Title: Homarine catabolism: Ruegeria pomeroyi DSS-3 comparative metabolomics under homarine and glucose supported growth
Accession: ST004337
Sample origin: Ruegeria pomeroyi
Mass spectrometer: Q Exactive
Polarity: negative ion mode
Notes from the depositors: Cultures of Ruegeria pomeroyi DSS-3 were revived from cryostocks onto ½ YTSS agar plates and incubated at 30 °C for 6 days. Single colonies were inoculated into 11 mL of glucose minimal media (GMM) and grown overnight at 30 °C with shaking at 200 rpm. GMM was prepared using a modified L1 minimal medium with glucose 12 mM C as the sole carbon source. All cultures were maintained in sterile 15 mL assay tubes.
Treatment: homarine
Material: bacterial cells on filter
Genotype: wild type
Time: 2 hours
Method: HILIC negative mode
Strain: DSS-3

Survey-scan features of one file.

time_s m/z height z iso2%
17 73.016 6.5e4 - -
17 269.213 5.4e4 - -
18 146.024 6.3e4 - -
18 248.080 6.3e4 - -
20 61.002 1.5e5 - -
20 172.062 6.5e4 - -
20 61.010 3.7e4 - -
21 157.086 5.1e4 - -
22 122.966 5.7e4 - -
22 178.902 3.6e4 - -
22 204.913 3.5e4 - -
23 76.011 6.4e4 - -
25 173.046 3.4e4 - -
26 123.811 3.5e4 - -
27 61.017 9.5e4 - -
27 126.030 3.8e4 - -
27 116.034 3.6e4 - -
29 143.070 4.6e4 - -
29 112.050 3.8e4 - -
30 166.957 3.8e4 - -
30 121.003 3.5e4 - -
31 101.034 4.4e4 - -
32 152.046 4.5e4 - -
32 94.029 4.3e4 - -
32 272.883 3.6e4 - -
33 99.055 4.6e4 - -
33 474.286 3.6e4 - -
34 78.966 3.5e4 - -
35 96.976 1.3e5 - -
35 227.015 6.0e4 - -
35 206.046 5.5e4 - -
35 135.970 4.6e4 - -
35 140.046 4.2e4 - -
35 107.037 4.1e4 - -
35 161.046 3.9e4 - -
35 294.179 3.6e4 - -
36 119.060 5.6e4 - -
36 185.082 4.0e4 - -
36 126.030 3.6e4 - -
37 61.026 5.2e4 - -
39 95.975 3.8e4 - -
39 272.019 3.6e4 - -
41 114.935 3.8e4 - -
42 165.040 3.3e4 - -
43 157.011 3.7e4 - -
44 204.913 4.1e4 - -
44 139.975 3.3e4 - -
45 172.957 1.7e5 - -
45 171.102 4.1e4 - -
45 115.050 3.5e4 - -
46 170.996 4.2e4 - -
47 136.051 1.8e5 - -
47 138.066 1.2e5 - -
48 145.051 3.2e5 - -
48 92.024 3.2e5 - -
48 107.043 2.2e5 - -
48 121.051 2.0e5 - -
48 130.040 1.7e5 - -
48 186.078 1.6e5 - -
48 111.055 1.6e5 - -
48 157.051 1.5e5 - -
48 124.051 1.4e5 - -
48 122.035 1.2e5 - -
48 76.987 1.1e5 - -
48 93.008 8.7e4 - -
48 108.056 8.0e4 - -
48 172.062 7.7e4 - -
48 134.071 7.7e4 - -
48 67.029 7.7e4 - -
48 90.009 7.2e4 - -
48 138.030 5.5e4 - -
48 123.019 5.2e4 - -
48 110.043 5.1e4 - -
48 146.035 5.0e4 - -
48 161.046 4.7e4 - -
48 116.024 4.7e4 - -
48 133.040 4.7e4 - -
48 92.032 4.1e4 - -
48 190.073 3.8e4 - -
48 135.055 3.7e4 - -
49 61.017 9.0e4 - -
52 138.910 3.5e4 - -
53 61.026 3.4e4 - -
54 187.062 4.5e4 - -
54 110.024 4.2e4 - -
55 248.080 5.7e4 - -
55 164.082 3.8e4 - -
55 173.046 3.7e4 - -
56 143.070 3.3e4 - -
58 61.016 7.8e4 - -
58 170.996 3.5e4 - -
59 78.918 3.4e4 - -
61 154.946 6.9e4 - -
61 355.187 3.6e4 - -
62 226.989 3.8e4 - -
63 77.968 4.4e4 - -
65 164.046 4.4e4 - -
65 166.957 4.3e4 - -
65 133.040 4.3e4 - -
65 173.046 3.5e4 - -
66 117.928 1.1e5 - -
66 337.331 3.5e4 - -
67 145.051 2.8e5 - -
67 171.067 2.1e5 - -
67 131.035 1.7e5 - -
67 130.040 1.7e5 - -
67 157.051 1.7e5 - -
67 138.066 1.5e5 - -
67 122.035 1.3e5 - -
67 162.067 1.2e5 - -
67 198.078 9.6e4 - -
67 177.078 9.1e4 - -
67 144.056 9.0e4 - -
67 135.067 8.3e4 - -
67 161.082 6.9e4 - -
67 162.078 5.8e4 - -
67 116.024 5.5e4 - -
67 160.051 5.5e4 - -
67 123.019 5.4e4 - -
67 110.043 4.7e4 - -
67 133.059 4.7e4 - -
67 61.026 4.6e4 - -
67 339.200 4.5e4 - -
67 165.077 4.4e4 - -
67 146.035 4.2e4 - -
67 225.089 3.5e4 - -
67 185.082 3.5e4 - -
67 160.062 3.5e4 - -
67 140.046 3.5e4 - -
68 159.067 1.3e5 - -
68 149.046 6.3e4 - -
71 61.003 6.8e4 - -
71 474.286 4.9e4 - -
71 100.003 3.9e4 - -
72 859.381 1.0e5 - -
72 609.304 6.8e4 - -
73 479.070 1.0e5 - -
73 134.894 5.0e4 - -
73 269.249 3.5e4 - -
73 226.977 3.4e4 - -
74 655.464 5.0e4 - -
75 683.276 6.5e4 - -
75 713.505 4.7e4 - -
75 545.047 4.6e4 - -
75 860.382 4.5e4 - -
75 465.040 1.3e5 - -
75 429.073 1.1e5 - -
75 415.057 1.0e5 - -
76 611.255 2.6e5 1 -
76 539.380 7.0e4 1 -
76 379.076 7.0e4 - -
77 298.943 3.2e5 - -
77 401.027 1.8e5 - -
77 445.034 6.6e4 - -
77 597.421 6.1e4 - -
78 481.035 1.3e5 - -
78 297.153 8.5e4 - -
78 445.068 4.4e4 - -
78 381.022 3.9e4 - -
79 417.022 2.1e5 - -
79 365.060 1.9e5 - -
79 315.064 1.5e5 - -
79 337.015 1.0e5 - -
79 481.338 8.5e4 1 -
79 265.148 7.8e4 - -
79 627.314 5.1e4 - -
79 639.250 3.7e4 - -
80 248.080 1.9e5 - -
80 61.016 5.0e4 - -
80 61.026 3.8e4 - -
81 301.048 2.7e5 - -
81 287.033 1.2e5 - -
81 214.081 1.0e5 - -
81 241.144 8.4e4 - -
81 161.083 5.9e4 - -
81 327.162 5.4e4 - -
81 265.157 4.6e4 - -
81 387.170 3.7e4 - -
82 168.989 7.2e4 - -
82 381.055 5.6e4 - -
82 197.154 5.6e4 - -
82 249.077 4.8e4 - -
82 343.155 4.3e4 - -
83 353.010 2.2e5 - -
83 237.035 1.8e5 - -
83 224.056 7.5e4 - -
83 212.979 3.8e4 - -
83 88.987 3.5e4 - -
84 199.170 1.1e5 - -
84 84.008 1.1e5 - -
84 274.048 6.6e4 - -
84 98.035 6.6e4 - -
84 185.154 5.0e4 - -
84 331.155 4.5e4 - -
84 116.024 3.8e4 - -
84 116.034 3.5e4 - -
84 313.181 3.4e4 - -
85 293.176 2.5e5 - -
85 66.009 1.3e5 - -
85 317.176 3.9e4 - -
